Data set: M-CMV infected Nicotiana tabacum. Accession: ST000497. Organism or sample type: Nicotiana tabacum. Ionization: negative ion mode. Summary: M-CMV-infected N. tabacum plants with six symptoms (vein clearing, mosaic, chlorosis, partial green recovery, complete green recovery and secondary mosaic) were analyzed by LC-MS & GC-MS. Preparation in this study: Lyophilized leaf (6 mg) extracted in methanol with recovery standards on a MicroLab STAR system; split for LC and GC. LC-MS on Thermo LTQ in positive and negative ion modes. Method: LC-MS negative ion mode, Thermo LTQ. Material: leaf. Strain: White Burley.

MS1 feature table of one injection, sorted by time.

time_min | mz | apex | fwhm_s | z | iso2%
0.68 | 411.1 | 1.5e4 | 2 | 1 | 23
0.68 | 305.2 | 1.2e4 | 2 | - | -
0.68 | 129.1 | 1.2e4 | 8 | - | -
0.68 | 168.2 | 1.1e4 | 3 | 1 | -
0.68 | 410.1 | 9.9e3 | 2 | - | -
0.68 | 183.2 | 8.4e3 | 2 | - | -
0.68 | 148.2 | 7.3e3 | 4 | - | -
0.68 | 185.2 | 1.8e5 | 2 | - | -
0.68 | 366.0 | 6.8e4 | 3 | - | -
0.68 | 184.3 | 5.4e4 | 2 | - | -
0.68 | 367.1 | 3.6e4 | 2 | - | -
0.68 | 365.3 | 3.3e4 | 2 | - | -
0.68 | 222.1 | 3.2e4 | 2 | - | -
0.68 | 372.2 | 2.9e4 | 2 | - | -
0.68 | 341.2 | 2.3e4 | 2 | 1 | -
0.68 | 119.1 | 2.0e4 | 5 | - | -
0.68 | 224.2 | 2.0e4 | 2 | - | -
0.68 | 404.0 | 1.9e4 | 3 | - | -
0.68 | 123.2 | 1.5e4 | 4 | - | -
0.68 | 166.2 | 1.4e4 | 4 | - | -
0.68 | 134.2 | 9.5e3 | 7 | - | -
0.68 | 298.2 | 9.1e3 | 2 | - | -
0.69 | 179.1 | 6.3e5 | 3 | 1 | 3
0.69 | 225.0 | 4.4e4 | 3 | 1 | -
0.69 | 359.0 | 3.9e4 | 2 | 1 | 8
0.69 | 215.0 | 3.4e4 | 3 | 1 | -
0.69 | 143.0 | 1.7e4 | 3 | - | -
0.69 | 396.9 | 1.2e4 | 3 | - | -
0.69 | 217.1 | 1.2e4 | 3 | - | -
0.69 | 371.0 | 1.1e4 | 4 | - | -
0.69 | 144.1 | 7.4e3 | 3 | - | -
0.70 | 89.0 | 3.7e4 | 6 | 1 | -
0.70 | 101.0 | 1.8e4 | 11 | - | -
0.70 | 164.1 | 1.0e4 | 3 | - | -
0.70 | 242.0 | 5.6e4 | 5 | 1 | -
0.70 | 87.0 | 3.4e4 | 3 | - | -
0.70 | 121.1 | 8.9e3 | 15 | - | -
0.71 | 175.2 | 2.6e4 | 2 | 1 | -
0.71 | 128.0 | 1.9e4 | 2 | - | -
0.71 | 279.0 | 1.2e4 | 4 | - | -
0.71 | 207.9 | 1.0e4 | 3 | - | -
0.71 | 337.2 | 7.5e3 | 3 | 1 | -
0.72 | 154.1 | 2.5e4 | 2 | 1 | -
0.72 | 103.0 | 2.3e4 | 3 | - | -
0.72 | 364.1 | 2.1e4 | 2 | - | -
0.72 | 368.1 | 1.0e4 | 4 | - | -
0.72 | 137.1 | 8.7e3 | 4 | - | -
0.73 | 161.0 | 9.1e4 | 11 | - | -
0.73 | 91.0 | 5.6e4 | 21 | - | -
0.74 | 355.2 | 7.6e3 | 3 | - | -
0.74 | 114.1 | 2.7e4 | 2 | - | -
0.74 | 157.1 | 8.4e3 | 8 | - | -
0.75 | 415.2 | 5.3e4 | 2 | 1 | 4
0.75 | 453.1 | 1.2e4 | 2 | 1 | 13
0.76 | 160.2 | 2.3e4 | 2 | - | -
0.77 | 253.1 | 3.5e4 | 2 | 1 | -
0.78 | 158.1 | 1.7e4 | 2 | - | -
0.80 | 188.0 | 2.7e4 | 2 | 1 | -
0.82 | 173.1 | 1.6e4 | 4 | - | -
0.82 | 341.2 | 3.9e5 | 2 | 1 | 3
0.82 | 683.1 | 4.2e4 | 2 | 1 | 8
0.82 | 387.1 | 2.9e4 | 2 | 1 | 7
0.82 | 404.1 | 2.6e4 | 2 | 1 | 5
0.82 | 363.1 | 2.5e4 | 2 | 1 | 18
0.82 | 422.8 | 1.4e4 | 2 | 1 | 24
0.82 | 705.2 | 1.2e4 | 2 | 1 | 20
0.82 | 721.2 | 9.6e3 | 2 | 1 | 13
0.82 | 379.2 | 7.5e3 | 2 | - | -
0.86 | 116.1 | 4.5e4 | 3 | - | -
0.88 | 311.0 | 1.1e4 | 2 | 1 | 6
0.88 | 174.0 | 1.0e4 | 3 | - | -
0.95 | 329.1 | 7.6e3 | 3 | 1 | 6
0.99 | 122.0 | 1.0e4 | 3 | - | -
1.01 | 222.8 | 8.6e3 | 19 | - | -
1.02 | 395.0 | 5.0e4 | 2 | 1 | 8
1.02 | 197.1 | 2.1e4 | 2 | 1 | -
1.07 | 208.9 | 2.0e4 | 2 | 1 | 24
1.08 | 151.0 | 3.1e5 | 2 | 1 | 5
1.08 | 343.0 | 1.2e4 | 2 | 1 | 27
1.08 | 148.1 | 8.0e3 | 2 | - | -
1.11 | 279.1 | 7.7e3 | 3 | 1 | -
1.16 | 330.1 | 2.9e4 | 2 | 1 | 3
1.16 | 100.1 | 7.6e3 | 4 | - | -
1.17 | 246.9 | 3.7e4 | 1 | 1 | -
1.17 | 123.1 | 1.2e4 | 2 | - | -
1.18 | 218.1 | 1.3e5 | 1 | 1 | 6
1.18 | 203.1 | 8.8e3 | 2 | 1 | -
1.18 | 180.1 | 4.7e4 | 5 | 1 | 5
1.21 | 168.0 | 2.6e4 | 3 | 1 | -
1.22 | 187.0 | 2.2e4 | 4 | - | -
1.24 | 150.1 | 1.1e4 | 5 | - | -
1.26 | 242.0 | 9.4e3 | 3 | - | -
1.27 | 244.0 | 2.6e4 | 3 | 1 | 6
1.33 | 329.0 | 1.1e4 | 2 | 1 | 6
1.37 | 243.0 | 3.7e5 | 2 | 1 | 2
1.37 | 315.1 | 3.6e5 | 2 | 1 | 3
1.37 | 558.9 | 9.7e4 | 2 | 1 | 5
1.37 | 487.0 | 2.5e4 | 2 | 1 | 5
1.37 | 289.0 | 1.8e4 | 2 | 1 | 7
1.37 | 283.2 | 1.1e4 | 2 | 1 | 19
